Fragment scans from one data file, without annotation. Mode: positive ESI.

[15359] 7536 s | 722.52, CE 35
221.11=1; 235.13=1; 247.09=2
265.11=2; 279.13=1; 291.28=9
299.29=2; 309.09=3; 317.26=2
335.30=6; 353.24=2; 397.24=1
423.23=1; 441.19=1; 485.27=1
529.44=1; 573.46=2; 579.42=4
661.47=3; 705.37=100

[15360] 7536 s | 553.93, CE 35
295.04=14; 296.06=18; 310.21=14
313.12=28; 314.06=18; 314.83=13
328.20=21; 335.09=13; 385.36=12
391.27=17; 425.56=33; 441.28=17
443.17=15; 469.05=13; 490.83=19
496.06=14; 497.25=21; 498.49=21
511.07=29; 535.77=57; 536.78=33
553.74=100

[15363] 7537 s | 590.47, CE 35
269.64=5; 281.45=4; 293.21=7
294.08=5; 304.25=4; 324.09=4
329.79=4; 335.21=6; 352.04=16
353.18=7; 354.21=10; 368.13=54
370.07=4; 442.11=27; 443.22=4
497.75=6; 498.36=7; 502.86=4
571.67=7; 574.04=100; 575.13=69
576.03=7

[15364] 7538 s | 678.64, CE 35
273.20=4; 291.09=12; 335.24=4
337.93=6; 380.23=4; 397.31=6
424.65=4; 491.40=9; 506.26=4
520.52=4; 523.95=5; 535.41=6
598.74=3; 610.98=4; 617.45=9
622.41=13; 623.40=7; 634.33=4
637.41=4; 661.34=100; 662.36=16
678.63=6

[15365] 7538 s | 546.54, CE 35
291.37=1; 335.32=3; 403.38=4
529.33=100

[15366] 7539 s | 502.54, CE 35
280.94=14; 285.33=6; 298.51=24
299.12=17; 331.46=4; 356.14=6
358.79=13; 409.97=4; 415.22=21
430.15=5; 433.74=4; 442.21=11
458.05=4; 466.67=6; 473.89=8
482.39=6; 484.49=31; 485.36=21
486.18=27; 487.24=24; 500.04=8
502.50=100

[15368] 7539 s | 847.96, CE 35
550.08=3; 592.61=8; 610.35=4
660.24=3; 705.75=6; 711.39=5
719.47=4; 735.28=5; 755.14=4
772.95=3; 773.69=3; 780.39=4
783.24=5; 784.02=4; 791.41=8
800.19=4; 829.65=4; 830.55=15
831.30=6; 832.84=100; 833.59=4
847.86=63

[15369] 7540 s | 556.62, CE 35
177.02=2; 211.02=1; 226.25=1
265.10=2; 283.22=3; 327.34=2
341.34=2; 371.28=100; 495.10=1
499.75=1; 538.60=8; 539.34=19
540.25=1; 554.55=1; 556.94=5

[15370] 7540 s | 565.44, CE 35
238.15=2; 282.28=1; 299.70=1
306.30=3; 307.21=2; 308.21=9
309.15=6; 310.22=100; 320.01=1
322.42=1; 324.97=2; 326.07=4
326.95=25; 327.75=60; 345.11=3
433.18=1; 437.32=1; 453.31=1
509.27=13; 547.47=4; 549.14=2
550.25=3

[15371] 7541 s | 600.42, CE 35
221.10=2; 265.08=2; 308.99=2
311.23=1; 327.18=4; 353.24=1
371.34=3; 397.28=2; 415.22=100
582.37=7; 583.21=17; 584.21=1

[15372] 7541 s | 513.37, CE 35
256.25=100; 257.27=98; 327.22=55
328.23=5; 495.20=30; 496.20=3

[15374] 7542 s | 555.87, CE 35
326.69=22; 330.98=29; 353.01=27
404.24=23; 421.55=25; 428.23=19
429.14=79; 467.22=24; 470.33=25
475.26=27; 499.47=43; 500.18=22
511.05=40; 512.38=29; 513.70=31
514.91=58; 537.55=100; 538.33=80
539.29=69; 540.08=58; 553.12=37
556.07=85
